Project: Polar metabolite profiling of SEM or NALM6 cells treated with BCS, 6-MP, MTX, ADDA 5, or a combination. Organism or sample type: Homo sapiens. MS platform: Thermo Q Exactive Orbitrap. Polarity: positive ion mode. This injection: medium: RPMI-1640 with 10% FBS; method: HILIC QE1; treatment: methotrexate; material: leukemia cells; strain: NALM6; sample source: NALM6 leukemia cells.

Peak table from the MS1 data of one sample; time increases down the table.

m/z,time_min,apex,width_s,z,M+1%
431.074,8.79,6.5e5,11,1,21
139.055,8.79,6.3e5,13,-,-
234.097,8.79,6.1e5,16,-,-
116.034,8.79,5.7e5,13,-,-
460.202,8.79,5.7e5,19,-,-
560.078,8.79,5.6e5,10,-,-
298.096,8.79,5.2e5,18,-,-
475.094,8.79,4.9e5,11,-,-
310.112,8.79,4.4e5,39,-,-
437.091,8.79,4.3e5,10,-,-
981.142,8.79,4.3e5,11,1,49
154.049,8.79,3.7e5,22,-,-
530.053,8.79,3.7e5,10,-,-
463.118,8.79,3.1e5,8,-,-
376.026,8.79,2.5e5,13,-,-
74.023,8.79,2.5e5,29,-,-
184.180,8.79,2.4e5,19,-,-
691.137,8.79,2.4e5,16,-,-
379.058,8.79,2.3e5,16,-,-
660.146,8.79,2.2e5,22,-,-
461.357,8.79,2.2e5,18,-,-
543.024,8.79,2.2e5,14,-,-
493.075,8.79,1.7e5,34,-,-
244.081,8.79,1.6e5,26,-,-
140.010,8.79,1.4e5,10,-,-
328.123,8.79,1.3e5,8,-,-
143.045,8.79,1.3e5,61,-,-
436.107,8.79,1.2e5,18,-,-
176.103,8.79,1.2e5,6,-,-
175.071,8.79,1.2e5,8,-,-
307.113,8.79,1.1e5,26,-,-
312.091,8.79,1.0e5,21,-,-
150.127,8.79,9.2e4,13,-,-
124.093,8.82,5.3e5,29,-,-
114.091,8.82,4.9e5,21,-,-
279.082,8.82,4.0e5,11,-,-
312.114,8.82,3.7e5,24,-,-
184.060,8.82,3.0e5,10,-,-
205.191,8.82,2.5e5,18,-,-
491.089,8.82,2.0e5,16,-,-
412.389,8.82,1.6e5,18,-,-
239.138,8.82,1.5e5,24,-,-
272.999,8.82,1.4e5,14,-,-
410.374,8.82,1.2e5,27,-,-
100.039,8.82,1.2e5,37,-,-
154.061,8.82,1.1e5,35,-,-
195.135,8.82,1.1e5,29,-,-
170.081,8.82,1.1e5,35,-,-
304.102,8.82,1.1e5,16,-,-
112.075,8.82,1.0e5,29,-,-
139.074,8.82,9.6e4,13,-,-
354.227,8.82,9.6e4,13,-,-
503.230,8.82,9.5e4,11,-,-
176.139,8.82,8.1e4,8,-,-
397.069,8.84,8.6e5,13,-,-
141.065,8.84,8.3e5,32,-,-
198.076,8.84,8.3e5,24,1,10
413.064,8.84,6.9e5,11,1,15
100.112,8.84,6.4e5,51,-,-
433.091,8.84,5.7e5,14,-,-
261.071,8.84,5.5e5,14,-,-
221.076,8.84,4.8e5,53,-,-
173.020,8.84,4.5e5,11,-,-
953.153,8.84,4.4e5,8,-,-
454.118,8.84,3.8e5,11,-,-
441.059,8.84,2.6e5,14,-,-
786.599,8.84,2.5e5,10,-,-
155.045,8.84,2.4e5,74,-,-
336.139,8.84,2.4e5,11,-,-
309.078,8.84,2.3e5,14,-,-
761.586,8.84,2.2e5,16,-,-
352.087,8.84,2.1e5,45,-,-
179.081,8.84,2.0e5,10,-,-
203.102,8.84,1.9e5,55,-,-
139.987,8.84,1.8e5,22,-,-
311.094,8.84,1.8e5,13,-,-
228.027,8.84,1.7e5,19,-,-
448.047,8.84,1.6e5,11,-,-
352.320,8.84,1.4e5,13,-,-
144.138,8.84,1.4e5,35,-,-
270.148,8.84,1.4e5,16,-,-
251.185,8.84,1.4e5,32,-,-
445.176,8.84,1.3e5,8,-,-
218.113,8.84,1.3e5,19,-,-
215.066,8.84,1.3e5,18,-,-
405.113,8.84,1.2e5,13,-,-
170.044,8.84,1.2e5,19,-,-
187.023,8.84,1.2e5,13,-,-
553.998,8.84,1.2e5,22,-,-
138.091,8.84,1.1e5,31,-,-
290.268,8.84,9.5e4,22,-,-
169.097,8.84,9.5e4,8,-,-
151.050,8.84,8.9e4,19,-,-
194.084,8.84,7.8e4,14,-,-
166.063,8.87,3.8e5,8,-,-
398.082,8.87,2.5e5,10,-,-
788.613,8.87,2.2e5,13,-,-
120.044,8.87,2.2e5,45,-,-
602.154,8.87,1.8e5,21,-,-
519.259,8.87,1.4e5,27,-,-
146.980,8.87,1.4e5,97,-,-
351.043,8.87,1.4e5,14,-,-
118.065,8.87,1.4e5,22,-,-
488.066,8.87,1.2e5,18,-,-
123.040,8.87,1.1e5,22,-,-
223.092,8.87,1.0e5,16,-,-
315.080,8.90,1.6e5,22,-,-
152.070,8.90,1.3e5,22,-,-
210.196,8.90,1.3e5,14,-,-
72.081,8.90,1.1e5,14,-,-
124.124,8.92,2.5e5,29,-,-
370.167,8.92,1.8e5,31,-,-
294.115,8.92,1.8e5,39,-,-
134.060,8.92,1.4e5,13,-,-
115.123,8.92,1.3e5,50,-,-
356.167,8.92,1.0e5,21,-,-
131.085,8.92,9.5e4,21,-,-
234.148,8.92,8.8e4,13,-,-
199.071,8.92,8.8e4,16,-,-
116.107,8.92,7.2e4,16,-,-
166.063,8.95,5.2e5,8,-,-
163.050,8.95,1.4e5,42,-,-
90.091,8.95,1.0e5,11,-,-
518.256,8.98,5.1e5,19,-,-
438.220,8.98,3.7e5,21,-,-
435.219,8.98,3.0e5,26,-,-
444.378,8.98,2.5e5,26,-,-
163.058,8.98,2.3e5,27,-,-
386.162,8.98,2.2e5,35,-,-
397.164,8.98,1.9e5,27,-,-
328.109,8.98,1.8e5,39,-,-
722.508,8.98,1.7e5,21,-,-
461.206,8.98,1.6e5,37,-,-
239.148,8.98,1.4e5,26,-,-
652.052,8.98,1.4e5,26,-,-
522.251,8.98,1.4e5,22,-,-
141.138,8.98,1.3e5,8,-,-
489.113,8.98,1.1e5,13,-,-
91.724,8.98,8.2e4,24,-,-
83.060,9.00,9.0e5,26,-,-
205.081,9.00,8.4e5,16,-,-
391.134,9.00,5.3e5,34,-,-
75.055,9.00,4.8e5,110,-,-
338.118,9.00,4.2e5,45,-,-
131.118,9.00,4.0e5,26,-,-
256.093,9.00,3.7e5,34,-,-
302.086,9.00,3.3e5,18,-,-
273.119,9.00,3.3e5,11,-,-
248.123,9.00,2.9e5,22,-,-
280.102,9.00,2.9e5,22,-,-
339.069,9.00,2.7e5,13,-,-
292.113,9.00,2.7e5,29,-,-
289.102,9.00,2.5e5,48,-,-
277.150,9.00,2.0e5,11,-,-
188.102,9.00,1.9e5,27,-,-
321.053,9.00,1.6e5,11,-,-
350.015,9.00,1.6e5,10,-,-
283.078,9.00,1.3e5,35,-,-
189.087,9.00,1.3e5,63,-,-
227.066,9.00,1.3e5,47,-,-
282.132,9.00,9.9e4,21,-,-
350.118,9.00,9.5e4,18,-,-
663.452,9.03,9.8e4,18,-,-
124.050,9.06,3.7e5,56,-,-
290.240,9.06,1.3e5,23,-,-
124.099,9.06,1.1e5,14,-,-
124.074,9.06,8.3e4,11,-,-
315.058,9.08,4.3e5,13,-,-
228.050,9.08,1.9e5,14,-,-
449.103,9.08,1.7e5,10,-,-
366.083,9.08,1.6e5,35,-,-
287.087,9.08,1.4e5,48,-,-
132.102,9.08,1.4e5,76,-,-
255.097,9.08,1.1e5,11,-,-
207.061,9.08,9.9e4,24,-,-
387.103,9.08,8.3e4,8,-,-
166.078,9.11,8.0e5,23,-,-
167.068,9.11,6.1e5,19,-,-
166.080,9.11,5.0e5,11,-,-
259.092,9.11,3.6e5,23,-,-
166.014,9.11,2.9e5,21,-,-
79.021,9.11,2.9e5,56,-,-
384.093,9.11,2.8e5,8,-,-
166.084,9.11,2.8e5,23,-,-
72.044,9.11,2.6e5,21,-,-
166.129,9.11,2.4e5,18,-,-
212.043,9.11,2.2e5,8,-,-
348.070,9.11,1.9e5,27,-,-
216.050,9.11,1.8e5,31,-,-
246.060,9.11,1.5e5,44,-,-
450.018,9.11,1.4e5,16,-,-
260.052,9.11,1.4e5,11,-,-
347.108,9.11,1.2e5,40,-,-
103.039,9.11,1.2e5,18,-,-
152.016,9.11,1.0e5,11,-,-
147.091,9.11,9.9e4,27,-,-
352.320,9.11,9.0e4,86,-,-
72.068,9.14,4.6e5,24,-,-
773.151,9.14,4.5e5,10,1,24
129.065,9.14,1.5e5,53,-,-
